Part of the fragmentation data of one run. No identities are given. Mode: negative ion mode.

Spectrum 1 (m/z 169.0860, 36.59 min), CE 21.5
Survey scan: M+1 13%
71.0486	9
99.8756	6
105.0749	6
125.0593	6
125.0958	100
169.0858	38

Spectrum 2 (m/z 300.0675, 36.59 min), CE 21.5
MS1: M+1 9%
68.9940	5
112.9841	100
187.9410	16
211.9389	8
231.9312	11
243.9277	5
250.1347	5
255.9288	18
261.8913	6
263.8896	6

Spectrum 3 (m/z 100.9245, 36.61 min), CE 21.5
81.0266	3
100.9244	100

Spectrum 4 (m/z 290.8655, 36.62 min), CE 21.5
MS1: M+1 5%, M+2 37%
70.9621	3
70.9664	3
164.8876	9
258.8469	2
258.8755	100
258.9047	2
290.8661	2

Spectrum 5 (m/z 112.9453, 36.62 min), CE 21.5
59.0487	2
68.9942	100
69.8861	2

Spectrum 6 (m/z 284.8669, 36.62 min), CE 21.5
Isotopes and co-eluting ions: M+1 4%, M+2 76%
112.9841	16
158.8891	10
252.8767	100
252.8990	1
284.8669	3

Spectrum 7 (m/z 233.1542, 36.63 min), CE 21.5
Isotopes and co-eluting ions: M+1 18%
83.0486	3
112.9838	8
119.9462	1
126.0578	1
137.0030	2
138.9988	19
157.8841	9
158.8840	5
158.8922	6
159.0652	1
159.8927	11
188.9416	6
192.9699	1
200.9393	29
201.9401	34
233.1543	100

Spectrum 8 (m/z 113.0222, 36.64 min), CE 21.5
59.0486	2
68.9942	100

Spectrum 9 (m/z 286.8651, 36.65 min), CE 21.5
112.9840	4
117.8862	2
160.8880	6
191.0592	3
234.8243	2
236.2571	2
240.9950	3
254.8752	100
255.8782	3
286.8661	4

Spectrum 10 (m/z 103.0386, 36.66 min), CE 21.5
57.0331	100
59.0486	25
71.0830	50
78.0721	8
103.0383	18

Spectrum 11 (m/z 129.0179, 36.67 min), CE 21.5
61.9868	61
85.0281	100
129.0180	56

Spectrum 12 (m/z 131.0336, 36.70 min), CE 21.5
53.0714	17
66.9384	20
71.0840	100
85.0643	42
87.0436	51
99.9240	30
113.9248	87
120.9718	18
131.0333	30

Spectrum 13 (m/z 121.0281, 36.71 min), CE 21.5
59.5405	4
63.9498	3
70.6678	22
73.6291	3
79.7943	3
121.0281	100

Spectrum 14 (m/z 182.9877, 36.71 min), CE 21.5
56.0415	5
61.0373	5
68.9943	9
71.8963	5
76.9458	5
112.9841	100
139.1115	7
170.9263	5
173.9383	5

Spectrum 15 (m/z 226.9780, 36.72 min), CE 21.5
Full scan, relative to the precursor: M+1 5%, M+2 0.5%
68.9942	8
112.9841	100

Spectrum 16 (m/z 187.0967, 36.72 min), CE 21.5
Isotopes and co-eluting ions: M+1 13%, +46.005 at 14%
95.1164	3
99.9242	5
115.9192	4
116.9272	3
125.0957	47
142.8967	19
143.8976	26
158.8919	27
159.8927	40
187.0967	100

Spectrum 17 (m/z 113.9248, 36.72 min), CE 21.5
59.0486	6
68.9942	100
69.9976	78
97.9298	3
113.9249	21

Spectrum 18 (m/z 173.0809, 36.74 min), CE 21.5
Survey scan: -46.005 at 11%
59.0126	8
109.1305	6
111.0802	74
112.0928	6
112.9842	17
156.8942	8
173.0808	100

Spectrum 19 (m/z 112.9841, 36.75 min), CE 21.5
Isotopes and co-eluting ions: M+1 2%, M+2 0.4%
59.0487	2
68.9942	100
70.9441	1
112.9842	10

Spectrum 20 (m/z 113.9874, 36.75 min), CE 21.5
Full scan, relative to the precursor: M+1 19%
57.0331	3
59.0485	5
68.9942	100
69.9975	83
97.9298	4
113.9876	23

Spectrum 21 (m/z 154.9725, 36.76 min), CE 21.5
58.9899	14
60.9855	26
62.9940	2
68.9941	20
85.0272	2
101.0370	2
102.0123	2
111.0438	3
112.9841	100
154.9724	4

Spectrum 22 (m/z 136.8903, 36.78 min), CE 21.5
70.9192	5
70.9234	12
93.0329	16
93.0442	12
105.0609	3
136.8904	100

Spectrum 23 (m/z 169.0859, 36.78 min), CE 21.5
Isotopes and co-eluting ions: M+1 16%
71.0487	7
115.9580	4
125.0592	7
125.0957	100
126.0998	5
169.0860	32

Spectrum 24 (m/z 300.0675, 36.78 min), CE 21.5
112.9842	100
187.9408	22
211.9391	8
231.9306	17
243.9286	12
255.9279	24

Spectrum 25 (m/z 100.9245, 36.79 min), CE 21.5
84.9546	3
100.9244	100

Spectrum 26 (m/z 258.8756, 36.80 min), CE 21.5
128.9958	3
164.8879	46
200.8580	52
258.8756	100

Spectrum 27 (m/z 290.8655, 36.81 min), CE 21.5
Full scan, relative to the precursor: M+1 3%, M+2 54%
112.9836	2
164.8878	10
224.0159	1
258.8755	100
290.8669	2

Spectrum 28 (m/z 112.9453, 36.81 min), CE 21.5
59.0487	2
68.9942	100
69.8898	1

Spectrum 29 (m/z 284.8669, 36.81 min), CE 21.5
51.9925	2
112.9843	17
158.8894	11
252.8768	100
271.9302	2
284.8656	4

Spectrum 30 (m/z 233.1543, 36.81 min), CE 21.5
59.0167	1
70.0654	1
83.0490	2
100.9245	1
108.8787	1
112.9841	6
137.0036	2
138.9987	16
147.0071	1
157.8841	9
158.8828	3
158.8921	6
159.8926	12
188.9417	3
200.9392	34
201.9400	34
233.1542	100

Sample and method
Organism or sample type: Solanum lycopersicum
Instrument: Thermo Q Exactive Plus Orbitrap
Preparation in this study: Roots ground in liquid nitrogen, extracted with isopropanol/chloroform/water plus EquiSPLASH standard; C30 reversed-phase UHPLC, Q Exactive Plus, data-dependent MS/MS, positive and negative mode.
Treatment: hypoxia (48 h waterlogging)
Method: C30 reversed phase, negative mode
Extract: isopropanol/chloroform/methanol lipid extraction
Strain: Moneymaker
Material: roots
Dataset: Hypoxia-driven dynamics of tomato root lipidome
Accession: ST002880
